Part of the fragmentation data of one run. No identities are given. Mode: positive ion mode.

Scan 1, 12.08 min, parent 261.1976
| Product m/z | Rel. Int. |
| ---: | ---: |
| 147.1461 | 0.964 |
| 163.0975 | 0.710 |
| 178.9885 | 0.891 |
| 183.0322 | 1.000 |
| 188.9884 | 0.818 |
| 208.1438 | 0.873 |
| 214.8306 | 0.855 |
| 241.0505 | 0.800 |
| 253.7652 | 0.710 |
| 259.2846 | 0.964 |

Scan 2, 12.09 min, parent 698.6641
| Product m/z | Rel. Int. |
| ---: | ---: |
| 158.9636 | 0.199 |
| 226.9521 | 1.000 |
| 311.2972 | 0.106 |
| 362.9262 | 0.241 |
| 362.9698 | 0.139 |
| 422.8745 | 0.091 |
| 430.9162 | 0.429 |
| 498.9020 | 0.100 |
| 566.8852 | 0.339 |
| 634.8755 | 0.102 |

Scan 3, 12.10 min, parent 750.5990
| Product m/z | Rel. Int. |
| ---: | ---: |
| 693.3497 | 0.028 |
| 694.3552 | 0.033 |
| 695.3589 | 0.037 |
| 709.3816 | 1.000 |
| 710.3842 | 0.441 |
| 711.3816 | 0.483 |
| 712.3832 | 0.247 |
| 713.3856 | 0.044 |
| 746.8466 | 0.030 |
| 747.8512 | 0.078 |

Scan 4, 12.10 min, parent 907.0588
| Product m/z | Rel. Int. |
| ---: | ---: |
| 158.9636 | 0.241 |
| 226.9497 | 1.000 |
| 362.9237 | 0.252 |
| 430.9131 | 0.156 |
| 494.5682 | 0.111 |
| 566.8891 | 0.232 |
| 634.8767 | 0.378 |
| 702.8693 | 0.123 |
| 770.8588 | 0.200 |
| 903.5621 | 0.106 |

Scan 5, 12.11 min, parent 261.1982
| Product m/z | Rel. Int. |
| ---: | ---: |
| 159.1075 | 1.000 |
| 219.1038 | 0.916 |
| 259.1342 | 0.813 |
| 259.1919 | 0.896 |

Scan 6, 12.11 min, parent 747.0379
| Product m/z | Rel. Int. |
| ---: | ---: |
| 158.9613 | 0.025 |
| 200.9504 | 0.026 |
| 226.9485 | 0.028 |
| 494.5707 | 0.036 |
| 693.3492 | 0.041 |
| 694.3596 | 0.038 |
| 695.3506 | 0.021 |
| 709.3805 | 1.000 |
| 710.3838 | 0.356 |
| 711.3793 | 0.228 |

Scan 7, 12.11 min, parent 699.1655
| Product m/z | Rel. Int. |
| ---: | ---: |
| 158.9659 | 0.164 |
| 226.9510 | 1.000 |
| 294.9418 | 0.125 |
| 312.2994 | 0.058 |
| 362.9323 | 0.146 |
| 430.9146 | 0.539 |
| 469.3300 | 0.062 |
| 498.9013 | 0.150 |
| 566.8884 | 0.407 |
| 692.8535 | 0.065 |

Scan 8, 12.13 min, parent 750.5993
| Product m/z | Rel. Int. |
| ---: | ---: |
| 226.9515 | 0.013 |
| 693.3502 | 0.022 |
| 709.3813 | 1.000 |
| 710.3835 | 0.461 |
| 711.3796 | 0.459 |
| 712.3813 | 0.235 |
| 713.3835 | 0.050 |
| 746.8494 | 0.021 |
| 747.8494 | 0.035 |
| 748.8500 | 0.012 |

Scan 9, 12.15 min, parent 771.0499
| Product m/z | Rel. Int. |
| ---: | ---: |
| 158.9644 | 0.231 |
| 226.9504 | 1.000 |
| 227.9530 | 0.131 |
| 362.9254 | 0.215 |
| 430.9134 | 0.293 |
| 473.0744 | 0.310 |
| 498.8995 | 0.592 |
| 499.9138 | 0.124 |
| 566.8895 | 0.322 |
| 634.8804 | 0.240 |

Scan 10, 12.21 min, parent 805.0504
| Product m/z | Rel. Int. |
| ---: | ---: |
| 158.9649 | 0.167 |
| 226.9496 | 1.000 |
| 227.9513 | 0.111 |
| 265.9623 | 0.113 |
| 362.9261 | 0.175 |
| 430.9130 | 0.395 |
| 566.8856 | 0.129 |
| 634.8763 | 0.149 |
| 702.8608 | 0.149 |
| 709.3862 | 0.117 |

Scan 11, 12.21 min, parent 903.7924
| Product m/z | Rel. Int. |
| ---: | ---: |
| 226.9510 | 1.000 |
| 227.9532 | 0.138 |
| 362.9253 | 0.285 |
| 430.9140 | 0.141 |
| 539.2625 | 0.125 |
| 566.8794 | 0.147 |
| 626.2601 | 0.138 |
| 634.8732 | 0.376 |
| 702.8605 | 0.210 |
| 770.8482 | 0.231 |

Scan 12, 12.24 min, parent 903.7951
| Product m/z | Rel. Int. |
| ---: | ---: |
| 226.9507 | 1.000 |
| 227.9560 | 0.087 |
| 362.9238 | 0.205 |
| 363.9299 | 0.105 |
| 430.9129 | 0.254 |
| 538.2534 | 0.116 |
| 634.8756 | 0.094 |
| 635.8977 | 0.086 |
| 702.8625 | 0.109 |
| 770.8499 | 0.100 |

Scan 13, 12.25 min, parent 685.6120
| Product m/z | Rel. Int. |
| ---: | ---: |
| 150.0592 | 0.265 |
| 226.9531 | 0.426 |
| 312.1903 | 0.270 |
| 383.1528 | 0.274 |
| 556.8519 | 0.255 |
| 632.9114 | 0.270 |
| 668.1684 | 0.274 |
| 682.6168 | 0.549 |
| 683.4247 | 1.000 |
| 683.5972 | 0.343 |

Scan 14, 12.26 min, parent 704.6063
| Product m/z | Rel. Int. |
| ---: | ---: |
| 158.9652 | 0.237 |
| 226.9504 | 1.000 |
| 289.0969 | 0.394 |
| 345.1614 | 0.497 |
| 346.1638 | 0.196 |
| 362.9245 | 0.739 |
| 430.9134 | 0.563 |
| 498.9009 | 0.310 |
| 551.3242 | 0.216 |
| 663.4578 | 0.199 |

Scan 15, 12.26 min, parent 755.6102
| Product m/z | Rel. Int. |
| ---: | ---: |
| 655.3252 | 0.023 |
| 695.3505 | 0.072 |
| 696.3448 | 0.036 |
| 709.3788 | 0.022 |
| 710.3845 | 0.311 |
| 711.3815 | 1.000 |
| 712.3840 | 0.599 |
| 713.3856 | 0.198 |
| 714.3893 | 0.030 |
| 752.4064 | 0.020 |

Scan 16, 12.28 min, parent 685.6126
| Product m/z | Rel. Int. |
| ---: | ---: |
| 684.4326 | 0.007 |
| 685.4376 | 1.000 |

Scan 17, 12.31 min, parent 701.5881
| Product m/z | Rel. Int. |
| ---: | ---: |
| 158.9634 | 0.416 |
| 226.9523 | 0.832 |
| 289.0989 | 0.262 |
| 345.1588 | 0.532 |
| 362.9270 | 0.237 |
| 401.2245 | 0.241 |
| 430.9141 | 1.000 |
| 432.9179 | 0.203 |
| 498.9041 | 0.286 |
| 699.4767 | 0.207 |

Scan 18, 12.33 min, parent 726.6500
| Product m/z | Rel. Int. |
| ---: | ---: |
| 685.4379 | 1.000 |
| 686.4396 | 0.417 |
| 687.4418 | 0.102 |
| 688.4437 | 0.016 |

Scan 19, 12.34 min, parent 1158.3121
| Product m/z | Rel. Int. |
| ---: | ---: |
| 158.9619 | 0.046 |
| 226.9515 | 0.167 |
| 362.9218 | 0.090 |
| 430.9198 | 0.096 |
| 494.5638 | 1.000 |
| 495.5689 | 0.474 |
| 496.5751 | 0.112 |
| 498.8984 | 0.188 |
| 566.8929 | 0.071 |
| 685.4365 | 0.087 |

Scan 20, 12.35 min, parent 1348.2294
| Product m/z | Rel. Int. |
| ---: | ---: |
| 192.9754 | 0.052 |
| 226.9591 | 0.117 |
| 362.9230 | 0.107 |
| 566.8990 | 0.049 |
| 685.4359 | 1.000 |
| 686.4390 | 0.641 |
| 687.4453 | 0.125 |
| 688.4383 | 0.064 |
| 701.4101 | 0.087 |
| 1017.2972 | 0.059 |

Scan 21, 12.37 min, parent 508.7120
| Product m/z | Rel. Int. |
| ---: | ---: |
| 173.0243 | 0.776 |
| 227.2113 | 0.671 |
| 254.9262 | 0.635 |
| 256.2997 | 0.753 |
| 371.1649 | 0.988 |
| 443.2524 | 0.671 |
| 467.8860 | 0.635 |
| 505.5052 | 0.882 |
| 506.5260 | 0.600 |
| 506.5685 | 1.000 |

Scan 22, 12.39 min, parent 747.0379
| Product m/z | Rel. Int. |
| ---: | ---: |
| 653.3170 | 0.016 |
| 693.3447 | 0.040 |
| 694.3508 | 0.020 |
| 709.3795 | 1.000 |
| 710.3832 | 0.328 |
| 711.3796 | 0.167 |
| 712.3827 | 0.014 |

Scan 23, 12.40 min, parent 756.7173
| Product m/z | Rel. Int. |
| ---: | ---: |
| 226.9516 | 0.062 |
| 430.9285 | 0.050 |
| 685.4355 | 0.131 |
| 686.4353 | 0.107 |
| 687.4411 | 0.057 |
| 711.3795 | 0.314 |
| 712.3830 | 1.000 |
| 713.3887 | 0.355 |
| 714.3962 | 0.075 |
| 753.4100 | 0.072 |

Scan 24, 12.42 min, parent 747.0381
| Product m/z | Rel. Int. |
| ---: | ---: |
| 226.9520 | 0.012 |
| 294.9409 | 0.012 |
| 467.5383 | 0.012 |
| 653.3117 | 0.017 |
| 693.3497 | 0.036 |
| 694.3480 | 0.011 |
| 709.3802 | 1.000 |
| 709.5115 | 0.016 |
| 710.3836 | 0.283 |
| 711.3789 | 0.173 |

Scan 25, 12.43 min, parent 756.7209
| Product m/z | Rel. Int. |
| ---: | ---: |
| 226.9528 | 0.088 |
| 430.9229 | 0.082 |
| 685.4446 | 0.068 |
| 686.4476 | 0.067 |
| 711.3792 | 0.394 |
| 712.3833 | 1.000 |
| 713.3860 | 0.352 |
| 715.3998 | 0.072 |
| 753.4120 | 0.111 |
| 754.4279 | 0.120 |

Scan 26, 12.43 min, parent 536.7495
| Product m/z | Rel. Int. |
| ---: | ---: |
| 265.9647 | 0.637 |
| 270.3155 | 0.622 |
| 284.2915 | 1.000 |
| 304.9664 | 0.378 |
| 318.7983 | 0.852 |
| 432.9427 | 0.378 |
| 494.5192 | 0.763 |
| 533.3960 | 0.370 |
| 533.8309 | 0.385 |
| 534.5649 | 0.711 |

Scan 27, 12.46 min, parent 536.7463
| Product m/z | Rel. Int. |
| ---: | ---: |
| 123.1155 | 0.560 |
| 226.9582 | 0.620 |
| 232.7821 | 0.520 |
| 284.2971 | 0.890 |
| 438.9118 | 0.600 |
| 492.5448 | 0.809 |
| 518.5804 | 0.620 |
| 533.8287 | 0.560 |
| 534.5610 | 1.000 |
| 534.8347 | 0.520 |

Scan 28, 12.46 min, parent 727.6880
| Product m/z | Rel. Int. |
| ---: | ---: |
| 226.9498 | 0.056 |
| 242.9233 | 0.023 |
| 430.9178 | 0.025 |
| 521.8900 | 0.020 |
| 685.4350 | 1.000 |
| 686.3311 | 0.021 |
| 686.4379 | 0.458 |
| 687.4423 | 0.117 |
| 688.4362 | 0.030 |
| 727.6952 | 0.020 |

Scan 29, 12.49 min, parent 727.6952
| Product m/z | Rel. Int. |
| ---: | ---: |
| 226.9540 | 0.078 |
| 276.1232 | 0.027 |
| 297.2392 | 0.027 |
| 353.1091 | 0.032 |
| 525.3455 | 0.028 |
| 685.4359 | 1.000 |
| 686.4382 | 0.309 |
| 687.4435 | 0.102 |
| 689.4427 | 0.034 |
| 705.4503 | 0.033 |

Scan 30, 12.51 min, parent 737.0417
| Product m/z | Rel. Int. |
| ---: | ---: |
| 158.9628 | 0.306 |
| 226.9528 | 1.000 |
| 294.9442 | 0.141 |
| 362.9302 | 0.308 |
| 362.9765 | 0.117 |
| 430.9106 | 0.274 |
| 494.5637 | 0.177 |
| 498.9053 | 0.197 |
| 566.8939 | 0.139 |
| 735.4800 | 0.197 |

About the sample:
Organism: Cyanobacteria
Instrument: maXis
Preparation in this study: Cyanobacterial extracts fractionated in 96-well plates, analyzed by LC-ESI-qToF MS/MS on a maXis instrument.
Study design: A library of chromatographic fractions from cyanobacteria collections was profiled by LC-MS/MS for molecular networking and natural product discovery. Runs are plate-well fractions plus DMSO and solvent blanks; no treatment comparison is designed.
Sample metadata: method: LC-ESI-qToF MS/MS, maXis
Data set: Cyanobacteria
Accession: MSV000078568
